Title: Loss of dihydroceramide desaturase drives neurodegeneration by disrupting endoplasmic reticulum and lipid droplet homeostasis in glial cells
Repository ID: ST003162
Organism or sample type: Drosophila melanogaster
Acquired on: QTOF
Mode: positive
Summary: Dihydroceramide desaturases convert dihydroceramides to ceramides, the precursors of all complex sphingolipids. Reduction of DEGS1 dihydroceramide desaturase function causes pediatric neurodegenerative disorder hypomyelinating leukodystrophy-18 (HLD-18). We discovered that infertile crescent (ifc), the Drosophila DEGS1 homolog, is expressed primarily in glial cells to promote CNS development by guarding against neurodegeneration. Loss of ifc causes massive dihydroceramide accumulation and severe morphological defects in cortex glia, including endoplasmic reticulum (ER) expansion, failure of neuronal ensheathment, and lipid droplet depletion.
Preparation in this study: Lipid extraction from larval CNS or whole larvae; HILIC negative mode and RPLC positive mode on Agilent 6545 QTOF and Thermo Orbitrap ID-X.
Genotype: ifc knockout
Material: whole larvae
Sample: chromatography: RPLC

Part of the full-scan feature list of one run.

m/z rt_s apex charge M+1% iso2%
239.225 447 8.4e3 - - -
453.228 449 2.6e3 - - -
300.290 449 1.3e3 - - -
123.091 450 1.6e3 - - -
433.333 451 4.2e3 2 53 -
225.209 451 4.0e3 - - -
848.630 452 8.9e3 1 46 13
548.344 455 2.0e3 1 40 -
394.352 457 1.4e3 - - -
411.321 458 1.6e3 2 40 -
537.333 459 3.1e3 1 33 -
515.351 459 1.7e3 1 54 -
123.089 459 1.4e3 - - -
710.394 460 4.5e3 1 44 -
696.377 460 2.7e3 1 40 -
695.361 460 2.0e3 - - -
695.386 460 1.3e3 - - -
675.261 460 6.3e3 1 34 18
123.092 463 1.6e3 - - -
241.222 464 3.2e3 - - -
442.389 465 1.5e3 - - -
317.242 465 2.2e3 - - -
418.878 468 3.5e3 - - -
638.803 468 1.3e3 - - -
427.305 471 4.1e3 1 27 -
504.353 472 2.5e3 1 45 -
563.265 473 5.5e3 1 39 11
320.256 473 2.4e3 1 34 -
296.259 473 4.6e3 - - -
280.264 473 3.7e3 - - -
440.860 473 2.6e3 - - -
210.111 473 1.3e3 - - -
228.196 473 1.3e3 - - -
403.233 474 5.2e3 1 30 -
84.960 474 4.1e3 - - -
329.159 474 1.4e3 - - -
288.913 475 1.7e3 - - -
170.118 475 1.5e3 - - -
201.103 475 3.2e3 1 18 -
483.328 475 2.2e3 1 25 -
504.307 475 1.4e3 - - -
342.311 475 1.3e3 - - -
256.264 476 2.8e3 1 25 -
490.337 476 2.3e3 1 32 -
304.888 476 1.6e3 - - -
482.324 477 7.3e3 - - -
236.903 477 1.9e3 - - -
440.410 477 7.3e3 1 36 -
274.156 479 1.4e3 - - -
266.244 485 2.1e3 - - -
439.213 490 1.9e3 - - -
240.229 491 1.8e3 - - -
369.257 492 2.2e3 1 32 -
239.225 493 8.9e3 - - -
442.389 494 4.3e3 1 32 -
453.229 496 2.3e3 - - -
414.322 500 1.7e3 1 33 -
369.384 504 1.4e3 - - -
282.279 508 9.0e3 1 23 -
241.222 508 3.1e3 - - -
81.913 508 1.3e3 - - -
225.209 509 4.0e3 - - -
439.213 509 1.7e3 - - -
456.829 510 1.6e3 - - -
57.070 516 2.0e3 - - -
684.546 517 1.9e3 - - -
573.194 517 1.7e3 - - -
399.259 517 1.4e3 - - -
686.574 518 4.2e3 1 36 -
707.503 518 3.5e3 1 43 -
690.532 518 2.7e3 - - -
727.602 518 2.3e3 - - -
713.585 518 2.3e3 1 44 -
567.177 518 1.5e3 - - -
545.196 518 1.4e3 - - -
685.573 518 1.4e3 - - -
331.285 518 5.4e3 1 27 -
348.311 518 3.7e3 1 25 -
490.338 518 1.9e3 1 40 -
313.274 518 1.7e3 - - -
551.202 518 1.6e3 1 46 -
683.543 519 4.2e3 - - -
415.236 519 1.9e3 - - -
369.243 519 4.3e3 - - -
435.368 519 2.1e3 1 29 -
457.350 519 1.7e3 - - -
425.214 520 4.5e3 - - -
113.081 521 1.8e3 - - -
554.345 528 1.9e3 1 29 -
413.324 529 6.3e3 1 27 -
391.342 529 4.5e3 1 33 -
478.447 529 2.1e3 1 29 -
492.462 530 1.7e3 - - -
113.081 530 1.4e3 - - -
109.101 534 1.3e3 - - -
369.257 535 2.9e3 - - -
1136.608 536 3.2e3 3 197 -
448.436 539 1.3e3 - - -
434.420 540 2.4e3 1 29 -
347.316 540 5.2e3 1 31 -
